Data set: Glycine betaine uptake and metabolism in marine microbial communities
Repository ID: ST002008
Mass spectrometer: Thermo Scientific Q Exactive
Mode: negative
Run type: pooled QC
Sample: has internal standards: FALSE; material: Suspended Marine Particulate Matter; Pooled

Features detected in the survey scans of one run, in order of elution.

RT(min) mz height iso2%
1.51 133.051 5.0e5 -
1.52 94.979 2.3e6 -
1.52 61.017 2.7e6 -
1.53 60.967 3.0e6 -
1.54 60.967 1.6e6 -
1.54 61.017 1.4e6 -
1.56 117.928 6.5e5 -
1.57 60.983 1.3e6 -
1.58 60.869 1.1e6 -
1.58 92.024 5.2e5 -
1.58 60.947 5.3e5 -
1.59 132.056 7.1e5 -
1.59 107.035 1.4e6 -
1.59 60.983 1.3e6 -
1.59 82.040 9.6e5 -
1.59 91.029 8.7e5 -
1.59 145.051 6.1e5 -
1.59 68.013 5.1e5 -
1.62 60.967 2.4e6 -
1.64 60.983 1.2e6 -
1.65 61.017 2.4e6 -
1.65 60.870 9.2e5 -
1.65 60.967 7.6e5 -
1.66 61.987 2.3e6 -
1.66 61.017 1.5e6 -
1.67 94.979 2.5e6 -
1.68 265.148 4.6e5 -
1.68 60.869 1.0e6 -
1.69 61.001 1.4e6 -
1.69 107.035 2.6e6 -
1.69 109.040 2.2e6 -
1.69 83.024 2.2e6 -
1.69 132.056 1.5e6 -
1.69 82.040 1.5e6 -
1.69 91.029 1.5e6 -
1.69 145.051 1.1e6 -
1.69 92.024 1.0e6 -
1.69 65.013 8.7e5 -
1.69 120.056 8.5e5 -
1.69 121.051 7.6e5 -
1.69 130.040 6.9e5 -
1.69 133.051 6.6e5 -
1.69 148.051 6.5e5 -
1.69 163.062 6.5e5 -
1.69 136.051 6.4e5 -
1.69 147.067 6.4e5 -
1.69 105.045 5.9e5 -
1.69 157.051 5.7e5 -
1.69 118.040 5.3e5 -
1.69 186.078 5.3e5 -
1.69 150.066 5.2e5 -
1.69 68.013 5.2e5 -
1.69 123.055 5.1e5 -
1.69 81.045 5.0e5 -
1.69 131.035 4.9e5 -
1.69 122.035 4.8e5 -
1.72 60.967 2.6e6 -
1.73 60.967 1.7e6 -
1.74 61.000 1.2e6 -
1.74 61.017 2.9e6 -
1.74 107.035 1.5e6 -
1.74 132.056 7.1e5 -
1.74 61.002 1.2e6 -
1.74 60.983 7.8e5 -
1.75 61.017 2.3e6 -
1.76 60.983 1.3e6 -
1.79 61.016 1.3e6 -
1.79 247.170 5.1e5 -
1.79 61.115 1.4e6 -
1.79 60.869 1.4e6 -
1.79 118.991 6.8e5 -
1.80 193.090 2.5e6 7
1.80 162.982 1.5e6 -
1.80 107.035 1.2e6 -
1.80 109.040 1.1e6 -
1.80 82.040 9.1e5 -
1.80 91.029 7.5e5 -
1.80 92.024 6.0e5 -
1.80 132.056 5.9e5 -
1.80 117.928 5.5e5 -
1.80 120.056 5.2e5 -
1.80 165.978 4.9e5 -
1.80 245.936 8.0e5 -
1.81 293.176 2.1e6 -
1.81 61.017 2.1e6 -
1.82 60.983 1.3e6 -
1.83 199.170 1.4e6 -
1.83 60.869 8.7e5 -
1.84 61.001 1.2e6 -
1.85 60.967 1.3e6 -
1.86 107.035 1.3e6 -
1.86 132.056 7.6e5 -
1.86 187.133 6.6e5 -
1.87 185.154 5.5e5 -
1.87 60.967 7.0e5 -
1.91 107.035 2.6e6 -
1.91 83.024 2.1e6 -
1.91 109.040 1.4e6 -
1.91 132.056 1.3e6 -
1.91 91.029 1.2e6 -
1.91 145.051 8.1e5 -
1.91 82.040 7.5e5 -
1.91 105.045 6.8e5 -
1.91 65.013 6.3e5 -
1.91 121.051 6.2e5 -
1.91 92.024 6.2e5 -
1.91 118.040 5.5e5 -
1.91 148.051 5.2e5 -
1.91 123.055 4.9e5 -
1.94 173.118 1.6e6 -
1.95 61.987 2.4e6 -
1.95 60.983 1.3e6 -
1.95 60.966 2.7e6 -
1.96 60.967 2.3e6 -
1.96 61.017 2.0e6 -
1.96 61.115 1.1e6 -
1.99 83.024 1.5e6 -
1.99 107.035 9.4e5 -
1.99 109.040 7.6e5 -
1.99 82.040 7.2e5 -
1.99 91.029 6.4e5 -
1.99 65.013 5.9e5 -
1.99 132.056 5.7e5 -
2.00 94.979 2.3e6 -
2.00 231.974 5.8e5 -
2.00 61.017 2.7e6 -
2.00 61.000 1.4e6 -
2.01 159.102 8.0e5 -
2.04 61.987 2.3e6 -
2.05 213.963 1.1e6 -
2.05 112.984 5.7e5 -
2.06 83.024 1.9e6 -
2.06 109.040 1.2e6 -
2.06 82.040 9.5e5 -
2.06 92.024 6.2e5 -
2.06 65.013 6.1e5 -
2.06 82.029 5.0e5 -
2.06 68.013 4.8e5 -
2.06 107.035 1.4e6 -
2.06 91.029 8.4e5 -
2.06 145.051 5.4e5 -
2.07 60.869 7.4e5 -
2.08 132.056 1.1e6 -
2.08 120.056 6.9e5 -
2.08 105.045 4.8e5 -
2.08 94.979 2.3e6 -
2.09 60.967 2.0e6 -
2.09 61.115 1.1e6 -
2.11 61.000 1.2e6 -
2.11 60.984 9.4e5 -
2.12 94.979 2.2e6 -
2.12 165.040 1.1e6 -
2.13 61.001 8.1e5 -
2.15 61.017 2.0e6 -
2.16 145.086 1.2e6 -
2.17 165.963 9.9e5 -
2.19 60.967 2.1e6 -
2.20 61.017 1.3e6 -
2.20 202.123 1.1e6 -
2.21 61.115 1.3e6 -
2.22 60.869 1.3e6 -
2.22 60.983 1.3e6 -
2.22 61.036 4.7e5 -
2.22 120.056 4.6e5 -
2.22 107.035 1.3e6 -
2.22 109.040 8.6e5 -
2.22 132.056 6.8e5 -
2.22 82.040 6.6e5 -
2.22 91.029 6.6e5 -
2.22 65.013 5.9e5 -
2.22 145.051 5.4e5 -
2.26 61.017 2.5e6 -
2.26 170.027 1.3e6 -
2.26 60.983 1.2e6 -
2.27 60.870 1.2e6 -
2.27 242.176 4.9e5 -
2.28 94.979 2.4e6 -
2.28 61.000 1.3e6 -
2.29 107.035 1.9e6 -
2.29 132.056 1.3e6 -
2.29 120.056 9.5e5 -
2.29 91.029 9.3e5 -
2.29 171.067 6.2e5 -
2.29 105.045 5.1e5 -
2.29 107.043 5.1e5 -
2.29 60.983 1.3e6 -
2.30 171.102 8.8e5 -
2.30 61.017 2.9e6 -
2.31 94.979 2.4e6 -
2.31 83.024 2.7e6 -
2.31 109.040 2.1e6 -
2.31 107.035 2.0e6 -
2.31 82.040 1.8e6 -
2.31 65.013 1.8e6 -
2.31 91.029 1.6e6 -
2.31 92.024 1.3e6 -
2.31 132.056 1.2e6 -
2.31 145.051 8.2e5 -
2.31 68.013 7.6e5 -
2.31 120.056 6.7e5 -
2.31 136.051 6.5e5 -
2.31 133.051 6.5e5 -
2.31 82.029 5.8e5 -
2.31 121.051 5.8e5 -
2.31 105.045 5.8e5 -
2.31 81.045 5.6e5 -
2.31 130.040 5.5e5 -
2.31 150.066 5.2e5 -
2.31 118.040 5.1e5 -
2.31 111.055 4.9e5 -
2.31 148.051 4.7e5 -
2.31 147.067 4.7e5 -
2.31 123.055 4.7e5 -
2.32 134.006 2.2e6 -
2.32 61.017 2.4e6 -
2.32 60.967 2.2e6 -
2.32 61.987 2.1e6 -
2.34 132.056 8.9e5 -
2.34 60.982 7.5e5 -
2.36 61.001 1.4e6 -
2.36 61.987 2.2e6 -
2.37 94.979 2.3e6 -
2.38 178.054 2.1e6 -
2.38 60.983 1.3e6 -
2.38 61.002 9.7e5 -
2.39 170.081 5.2e5 -
2.39 131.070 1.7e6 -
2.41 131.070 2.0e6 -
2.42 83.024 1.6e6 -
2.42 107.035 9.2e5 -
2.42 82.040 5.6e5 -
2.42 132.056 5.6e5 -
2.42 82.029 4.9e5 -
2.43 61.987 2.1e6 -
2.43 94.979 2.4e6 -
2.45 107.035 1.4e6 -
2.45 109.040 1.3e6 -
2.45 132.056 1.1e6 -
2.45 82.040 1.1e6 -
2.45 91.029 8.9e5 -
2.45 92.024 7.4e5 -
2.45 145.051 6.5e5 -
2.45 61.003 4.8e5 -
2.45 163.062 4.5e5 -
2.46 60.966 1.4e6 -
2.47 60.967 2.1e6 -
2.47 94.979 2.6e6 -
2.48 107.035 1.6e6 -
2.48 61.001 1.4e6 -
2.48 132.056 1.2e6 -
2.48 91.029 7.4e5 -
2.48 145.051 6.7e5 -
2.48 120.056 6.2e5 -
2.48 171.067 4.8e5 -
2.50 60.983 1.3e6 -
2.50 61.002 7.4e5 -
2.51 61.017 1.6e6 -
2.51 60.869 9.6e5 -
2.51 61.115 9.6e5 -
2.52 61.017 1.8e6 -
2.53 83.024 1.9e6 -
2.53 107.035 9.7e5 -
2.53 109.040 9.3e5 -
2.53 82.040 6.7e5 -
2.53 91.029 5.6e5 -
2.53 82.029 5.1e5 -
2.53 61.001 9.5e5 -
2.54 150.001 1.0e6 -
2.54 61.001 1.1e6 -
2.57 132.056 6.2e5 -
2.57 60.869 1.0e6 -
2.57 60.947 5.8e5 -
2.58 107.035 1.3e6 -
2.58 109.040 9.7e5 -
2.58 82.040 8.2e5 -
2.58 91.029 7.3e5 -
2.58 92.024 4.9e5 -
2.59 60.967 9.5e5 -
2.60 173.118 9.8e5 -
2.61 106.040 3.0e6 -
2.61 60.967 2.3e6 -
2.61 124.990 2.2e6 -
2.61 61.017 2.0e6 -
2.61 96.959 1.0e6 -
2.61 60.983 1.1e6 -
2.62 104.016 7.7e5 -
2.63 94.979 2.4e6 -
2.63 60.983 1.2e6 -
2.63 104.016 8.8e5 -
2.65 61.115 1.1e6 -
2.65 60.869 9.8e5 -
2.65 132.056 4.7e5 -
2.67 74.990 2.2e6 -
2.67 92.020 1.3e6 -
2.67 237.124 7.5e5 -
2.67 577.328 6.0e5 -
2.67 93.000 1.6e6 -
2.67 569.265 6.6e5 -
2.67 157.086 4.7e5 -
2.68 451.329 2.3e6 -
2.68 513.330 1.2e6 -
2.68 514.324 1.1e6 -
2.68 93.033 8.7e5 -
2.68 117.055 5.1e5 -
2.69 357.062 2.0e6 -
2.69 159.102 1.2e6 -
2.69 312.171 6.2e5 -
2.69 143.070 5.4e5 -
2.69 61.987 2.4e6 -
2.69 178.026 1.8e6 -
2.69 213.012 1.6e6 -
2.69 243.160 6.2e5 -
2.69 129.055 6.2e5 -
2.69 128.083 5.6e5 -
2.71 94.979 2.1e6 -
2.72 61.017 2.0e6 -
2.72 61.000 1.3e6 -
2.72 60.967 2.4e6 -
2.73 107.035 1.2e6 -
2.73 132.056 8.8e5 -
2.73 60.967 7.4e5 -
2.73 120.056 4.7e5 -
2.74 60.870 9.8e5 -
2.74 60.983 1.3e6 -
2.76 87.044 7.3e5 -
2.76 91.029 5.0e5 -
2.77 74.993 4.9e5 -
2.77 60.967 1.4e6 -
2.77 61.017 9.0e5 -
2.78 109.040 4.7e5 -
2.80 94.979 2.2e6 -
2.80 60.983 1.3e6 -
2.82 94.979 2.2e6 -
2.82 61.017 2.2e6 -
2.83 60.983 1.2e6 -
2.84 116.927 2.9e6 -
2.84 60.869 1.0e6 -
2.86 61.002 9.8e5 -
2.87 60.967 2.0e6 -
2.87 94.979 2.3e6 -
2.87 60.983 1.3e6 -
2.88 61.001 1.2e6 -
2.88 107.035 7.3e5 -
2.88 109.040 7.2e5 -
2.88 61.017 2.3e6 -
2.88 60.869 9.1e5 -
2.89 60.966 2.3e6 -
2.89 94.979 2.2e6 -
2.91 107.035 1.1e6 -
2.91 83.024 1.0e6 -
2.91 109.040 9.5e5 -
2.91 132.056 6.9e5 -
2.91 91.029 6.1e5 -
2.91 82.040 5.9e5 -
2.91 92.024 5.3e5 -
2.91 114.935 1.0e6 -
2.93 61.000 1.4e6 -
2.95 94.979 2.4e6 -
2.95 60.983 1.3e6 -
2.96 60.966 2.5e6 -
2.96 61.017 2.6e6 -
2.96 116.927 2.7e6 -
2.97 94.979 2.6e6 -
2.98 121.028 2.4e6 -
2.98 61.001 1.2e6 -
2.98 83.024 1.0e6 -
2.98 60.869 1.0e6 -
2.98 107.035 6.2e5 -
2.98 82.040 5.5e5 -
2.98 109.040 4.8e5 -
2.98 116.927 2.6e6 -
2.98 60.983 1.3e6 -
2.98 91.021 1.2e6 -
3.01 61.017 2.8e6 -
3.01 60.967 1.4e6 -
3.01 116.927 2.7e6 -
3.01 60.983 1.2e6 -
3.03 61.017 1.7e6 -
3.04 60.983 1.1e6 -
3.05 60.967 2.8e6 -
3.05 61.017 2.2e6 -
3.05 61.987 2.2e6 -
3.07 61.115 1.1e6 -
3.07 60.869 1.1e6 -
3.08 61.115 4.7e5 -
3.09 60.983 1.2e6 -
3.09 61.017 8.5e5 -
3.11 60.967 1.6e6 -
3.12 94.979 2.5e6 -
3.12 61.017 1.7e6 -
3.12 60.967 1.2e6 -
3.13 116.927 2.3e6 -
3.15 60.983 1.2e6 -
3.15 60.983 1.1e6 -
3.16 61.987 2.0e6 -
3.16 107.035 4.9e5 -
3.18 106.040 1.9e6 -
3.18 60.983 1.1e6 -
3.19 116.927 2.4e6 -
3.19 61.000 1.4e6 -
